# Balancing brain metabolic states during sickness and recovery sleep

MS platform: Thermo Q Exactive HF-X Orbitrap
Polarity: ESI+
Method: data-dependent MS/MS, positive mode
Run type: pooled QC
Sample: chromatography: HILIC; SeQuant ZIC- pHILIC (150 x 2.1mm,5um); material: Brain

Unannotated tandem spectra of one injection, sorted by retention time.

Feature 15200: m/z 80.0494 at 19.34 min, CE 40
53.039|123  80.049|10000

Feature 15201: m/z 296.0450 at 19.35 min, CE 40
74.097|6359  133.870|6408  250.990|8958  268.086|10000

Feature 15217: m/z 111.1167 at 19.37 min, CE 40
69.070|676  70.065|10000

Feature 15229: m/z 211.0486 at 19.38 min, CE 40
105.033|795  116.972|414  127.988|1329  145.998|2216  149.060|586
159.978|3682  161.022|6099  170.022|562  188.033|10000  211.048|534

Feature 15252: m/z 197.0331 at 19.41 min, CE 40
116.972|313  125.972|497  127.988|995  145.998|1980  159.978|2974
161.022|5132  170.021|591  173.999|350  188.033|10000  197.032|775

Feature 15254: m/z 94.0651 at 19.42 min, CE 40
77.017|107  94.065|10000

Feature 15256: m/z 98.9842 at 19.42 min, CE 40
57.034|280  71.049|330  73.006|226  81.069|262  82.065|735
97.047|276  98.984|10000

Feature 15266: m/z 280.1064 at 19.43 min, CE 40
149.023|1969  150.027|1920  159.006|1578  160.014|1449  161.022|870
173.993|2289  184.038|775  197.046|1339  238.059|3923  239.080|10000

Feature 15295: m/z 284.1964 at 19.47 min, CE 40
57.070|6216  81.063|3436  88.076|6371  102.091|3504  230.899|7099
239.140|10000  242.051|4196  243.073|8808

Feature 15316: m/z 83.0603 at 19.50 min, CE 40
55.054|3604  71.901|473  83.060|10000

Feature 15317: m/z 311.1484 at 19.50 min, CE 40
135.044|1199  161.096|1853  184.039|514  197.046|600  210.053|524
238.059|6001  239.052|574  239.080|10000  240.075|679  266.091|2671

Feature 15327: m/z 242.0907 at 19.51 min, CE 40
127.988|426  143.010|405  145.998|1080  159.978|1340  161.022|4351
170.022|950  172.116|398  175.001|358  188.033|10000  197.033|4810

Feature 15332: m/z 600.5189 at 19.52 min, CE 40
204.028|4937  231.989|10000  389.861|5693  447.248|5474  481.706|6128

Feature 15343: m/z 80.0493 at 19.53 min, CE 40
53.039|117  80.049|10000

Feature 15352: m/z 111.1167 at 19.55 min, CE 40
69.070|960  70.065|10000

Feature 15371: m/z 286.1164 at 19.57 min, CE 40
143.011|1188  159.006|4661  161.021|3132  170.022|10000  171.017|5762
175.001|4746  175.038|1342  214.048|4275  232.059|4419  241.059|3354

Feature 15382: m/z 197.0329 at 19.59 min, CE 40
125.972|562  127.988|1208  140.996|316  145.998|2073  159.978|2971
161.022|5991  170.022|511  188.032|10000  197.033|989

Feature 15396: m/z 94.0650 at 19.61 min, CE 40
94.065|10000

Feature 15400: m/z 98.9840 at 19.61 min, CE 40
57.034|222  67.042|233  71.049|534  81.069|366  82.065|760
98.984|10000

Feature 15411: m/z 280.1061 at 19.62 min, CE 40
149.023|2007  150.027|1710  159.006|1749  160.014|1274  173.994|2321
184.038|1097  197.046|1580  212.069|992  238.059|4526  239.080|10000

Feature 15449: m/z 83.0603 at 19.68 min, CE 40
52.660|394  54.259|395  55.054|3608  67.427|373  83.060|10000

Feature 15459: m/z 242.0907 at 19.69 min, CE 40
127.988|764  145.998|975  159.978|1151  161.022|4246  170.022|909
175.001|611  188.033|10000  197.033|4155  199.973|434

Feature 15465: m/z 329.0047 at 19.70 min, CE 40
98.984|10000  174.991|1261  176.989|747

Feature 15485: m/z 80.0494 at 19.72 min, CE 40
53.039|109  80.049|10000

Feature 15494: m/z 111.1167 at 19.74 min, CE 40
69.070|913  70.065|10000

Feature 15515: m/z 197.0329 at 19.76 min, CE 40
127.988|1140  140.995|437  145.998|2145  159.978|2876  161.022|6108
170.022|851  173.994|376  188.033|10000  197.033|971

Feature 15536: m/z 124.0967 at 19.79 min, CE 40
60.074|930  83.060|10000  107.060|1948

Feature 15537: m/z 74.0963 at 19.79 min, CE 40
56.050|175  74.096|10000

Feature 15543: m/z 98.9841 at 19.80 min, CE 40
72.895|222  77.006|265  81.070|280  82.029|428  82.065|587
98.984|10000

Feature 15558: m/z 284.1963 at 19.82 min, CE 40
57.070|5755  69.070|3643  74.060|4406  88.076|7049  102.091|6989
239.139|10000  242.052|4894  243.072|7669
